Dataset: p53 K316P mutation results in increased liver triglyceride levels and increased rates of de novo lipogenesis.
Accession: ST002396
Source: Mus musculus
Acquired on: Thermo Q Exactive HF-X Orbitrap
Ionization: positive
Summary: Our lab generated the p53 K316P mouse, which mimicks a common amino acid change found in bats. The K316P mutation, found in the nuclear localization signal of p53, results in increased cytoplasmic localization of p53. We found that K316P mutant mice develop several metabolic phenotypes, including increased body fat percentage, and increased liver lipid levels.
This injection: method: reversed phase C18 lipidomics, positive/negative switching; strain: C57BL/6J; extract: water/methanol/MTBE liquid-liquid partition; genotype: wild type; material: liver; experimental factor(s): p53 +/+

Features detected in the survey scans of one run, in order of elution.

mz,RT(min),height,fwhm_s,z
982.8768,14.54,6.2e6,8,-
1750.5131,14.54,5.3e6,5,-
647.5043,14.54,5.0e6,5,-
547.4730,14.54,4.9e6,10,-
1036.9279,14.54,4.8e6,8,-
521.4570,14.54,4.1e6,8,-
1007.8727,14.54,3.6e6,8,-
1449.9778,14.54,2.4e6,5,-
617.5508,14.57,2.8e7,8,1
920.7729,14.57,2.7e7,10,-
940.8319,14.57,2.7e7,12,1
919.7713,14.57,2.4e7,7,-
561.5243,14.57,2.3e7,7,1
868.8477,14.57,2.1e7,7,1
810.7558,14.57,1.9e7,7,1
537.4883,14.57,1.9e7,8,1
973.7640,14.57,1.2e7,8,1
894.8622,14.57,1.0e7,8,-
841.7243,14.57,7.9e6,5,-
946.7890,14.57,6.9e6,8,-
587.5035,14.57,6.6e6,8,-
561.4883,14.57,5.0e6,5,-
886.8593,14.57,4.6e6,5,-
990.8500,14.57,4.4e6,7,-
884.7228,14.57,3.7e6,5,-
585.5249,14.57,3.4e6,5,-
535.5094,14.57,3.2e6,8,-
496.4448,14.57,3.0e6,10,-
810.6035,14.57,2.9e6,7,-
535.4724,14.57,2.0e6,5,-
983.8040,14.59,2.4e7,11,1
964.8314,14.59,8.8e6,11,-
740.6773,14.59,8.2e6,8,-
287.2735,14.59,7.6e6,5,-
243.2108,14.59,7.5e6,5,-
1009.8210,14.59,5.2e6,7,1
758.5698,14.59,4.2e6,8,-
945.7813,14.59,3.8e6,5,-
338.3419,14.59,3.6e6,7,-
1091.7633,14.59,3.3e6,7,-
768.7090,14.59,2.5e6,7,-
842.8322,14.61,2.5e7,5,1
787.7540,14.61,1.9e7,7,1
1588.4834,14.61,1.7e7,5,-
537.5240,14.61,9.0e6,7,-
663.4542,14.61,5.2e6,20,-
1841.5587,14.61,4.1e6,8,-
641.5509,14.61,3.2e6,5,-
987.8409,14.61,3.0e6,5,-
1000.7824,14.61,2.9e6,7,-
752.7484,14.64,1.2e7,5,-
1791.5436,14.64,7.4e6,8,-
341.3049,14.64,6.4e6,16,-
895.8656,14.64,5.9e6,8,-
967.8516,14.64,4.6e6,29,-
1031.8840,14.64,3.9e6,7,-
550.6286,14.64,3.2e6,10,-
1721.4691,14.66,2.6e7,5,1
972.8968,14.66,2.4e7,14,-
899.7361,14.66,1.4e7,16,-
1813.6173,14.66,7.7e6,10,-
947.8826,14.68,2.7e7,13,1
1787.6017,14.68,2.2e7,9,1
841.7640,14.68,7.8e6,17,1
265.2525,14.68,7.8e6,11,-
218.6766,14.68,7.1e6,16,-
657.5812,14.70,2.3e7,13,1
833.7590,14.70,6.2e6,8,1
1683.5425,14.73,1.0e7,5,1
1740.5232,14.75,2.4e7,12,1
1714.5107,14.75,1.6e7,8,1
973.9010,14.75,1.6e7,14,-
920.8615,14.75,1.3e7,10,1
1661.5038,14.75,1.2e7,5,1
867.7800,14.75,1.1e7,12,-
910.7810,14.75,1.1e7,7,-
871.7164,14.75,1.1e7,6,1
868.7846,14.75,1.0e7,8,-
893.7957,14.75,9.9e6,10,1
1665.4981,14.75,7.6e6,5,-
1814.6197,14.75,7.6e6,12,-
611.5398,14.75,7.2e6,6,-
829.7269,14.75,7.0e6,7,-
1688.4982,14.75,4.6e6,6,-
923.7458,14.77,2.8e7,14,1
1766.5395,14.77,2.2e7,13,1
949.7618,14.77,2.1e7,9,1
884.8106,14.77,2.0e7,6,-
961.8978,14.77,1.9e7,17,-
986.9094,14.77,1.9e7,17,1
1030.8773,14.77,1.1e7,12,1
966.8466,14.77,7.4e6,31,-
1818.5760,14.77,6.6e6,5,1
1067.9469,14.77,6.5e6,5,-
1660.5012,14.77,5.5e6,5,-
628.5384,14.79,2.8e7,15,-
1792.5567,14.79,1.5e7,9,1
983.8081,14.79,1.1e7,6,1
998.9106,14.79,1.1e7,10,1
1012.9264,14.79,1.0e7,7,1
